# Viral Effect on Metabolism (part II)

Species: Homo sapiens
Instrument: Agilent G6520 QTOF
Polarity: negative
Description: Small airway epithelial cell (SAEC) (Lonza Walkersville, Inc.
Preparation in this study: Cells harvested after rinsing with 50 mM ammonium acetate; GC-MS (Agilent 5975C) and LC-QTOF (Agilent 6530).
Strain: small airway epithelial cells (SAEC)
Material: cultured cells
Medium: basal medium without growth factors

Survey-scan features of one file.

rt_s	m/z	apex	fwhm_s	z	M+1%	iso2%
38	982.991	9.9e4	4	1	19	3
38	1040.038	2.3e4	4	1	26	-
38	955.971	1.6e4	4	1	22	-
38	1176.235	1.5e4	4	1	35	-
59	249.029	7.3e3	20	-	-	-
76	119.036	1.5e5	28	1	7	-
76	982.991	1.1e5	3	1	20	3
76	966.996	7.5e4	3	1	19	3
76	255.233	7.0e4	29	1	17	-
76	805.985	6.4e4	3	1	16	-
76	966.000	4.7e4	3	-	-	-
76	283.264	4.5e4	28	1	19	-
76	1033.988	3.6e4	3	1	24	-
76	996.009	2.6e4	3	1	23	-
76	1040.038	2.6e4	3	1	27	-
76	955.971	1.7e4	3	1	18	36
76	1176.234	1.5e4	3	1	40	-
76	705.991	1.0e4	32	-	-	-
76	940.000	8.2e3	3	-	-	-
76	281.247	8.0e3	3	-	-	-
76	253.217	8.0e3	3	1	20	-
76	227.201	6.7e3	29	1	19	-
76	241.217	5.0e3	9	-	-	-
76	311.167	4.1e3	3	-	-	-
76	882.998	4.1e3	5	-	-	-
76	261.058	4.0e3	22	-	-	-
78	247.050	1.3e4	21	1	15	-
85	209.069	5.4e3	35	-	-	-
86	233.046	1.2e4	39	-	-	-
86	249.028	7.3e3	21	-	-	-
98	249.025	6.3e3	7	1	13	-
98	572.479	5.1e3	7	1	42	-
99	536.503	4.9e3	7	1	29	-
100	219.175	8.9e3	6	-	-	-
101	235.181	4.4e3	8	-	-	-
102	844.599	8.6e3	8	-	-	-
104	755.457	5.3e3	7	1	43	-
104	448.264	5.0e3	10	-	-	-
105	607.383	1.2e4	9	1	42	-
105	766.527	5.7e3	23	1	47	-
105	414.253	5.3e3	9	-	-	-
105	461.286	5.0e3	21	-	-	-
106	208.071	1.4e4	36	-	-	-
106	193.054	1.2e4	38	-	-	-
106	763.562	1.0e4	22	-	-	-
106	432.264	5.8e3	9	-	-	-
106	475.300	4.7e3	11	-	-	-
106	473.283	4.4e3	22	-	-	-
107	175.043	2.4e5	37	1	11	4
107	202.055	5.3e3	8	-	-	-
108	247.048	1.3e4	4	-	-	-
108	253.021	7.5e3	7	1	21	-
108	285.046	7.5e3	36	1	17	16
108	461.289	5.3e3	13	-	-	-
109	416.269	1.4e4	10	1	32	-
109	459.310	7.3e3	18	-	-	-
109	249.034	6.4e3	5	-	-	-
109	447.275	5.6e3	21	-	-	-
109	487.283	5.2e3	19	-	-	-
109	591.337	4.7e3	20	1	58	36
109	470.254	4.3e3	9	-	-	-
110	275.220	7.0e3	11	1	18	-
110	609.352	4.4e3	21	-	-	-
110	121.030	4.1e3	14	-	-	-
112	572.479	6.3e3	21	1	39	-
112	122.968	5.1e3	14	-	-	-
112	574.489	4.5e3	21	-	-	-
113	792.544	1.8e4	26	1	47	-
113	820.573	1.5e4	18	1	45	16
115	536.503	1.4e4	20	1	42	-
115	538.518	8.6e3	18	1	38	-
116	433.295	2.5e4	20	1	31	-
116	581.368	1.2e4	21	1	39	-
116	844.603	1.2e4	18	1	53	77
116	407.280	1.1e4	20	1	30	12
116	764.537	9.5e3	20	-	-	-
116	788.544	8.3e3	18	1	47	-
116	390.254	5.7e3	20	1	34	-
116	794.550	4.5e3	26	-	-	-
116	806.590	4.2e3	11	-	-	-
117	818.578	2.7e4	18	1	49	-
117	790.554	2.5e4	18	-	-	-
117	313.078	1.6e4	12	1	29	20
117	435.284	4.1e3	18	-	-	-
118	816.573	1.8e4	18	1	50	-
118	165.040	1.8e4	12	-	-	-
118	239.060	1.7e4	13	1	24	15
118	223.028	1.3e4	12	1	21	15
118	762.548	8.6e3	15	-	-	-
118	596.524	7.2e3	18	1	43	-
118	598.538	4.9e3	20	-	-	-
118	449.291	4.8e3	20	-	-	-
119	804.598	7.0e3	17	1	52	-
119	765.547	4.9e3	20	-	-	-
119	149.010	4.2e3	12	-	-	-
120	791.558	1.2e4	17	-	-	-
120	761.576	1.1e4	22	-	-	-
120	776.574	9.2e3	18	1	59	83
120	315.289	6.2e3	19	1	29	-
123	336.326	6.3e3	20	-	-	-
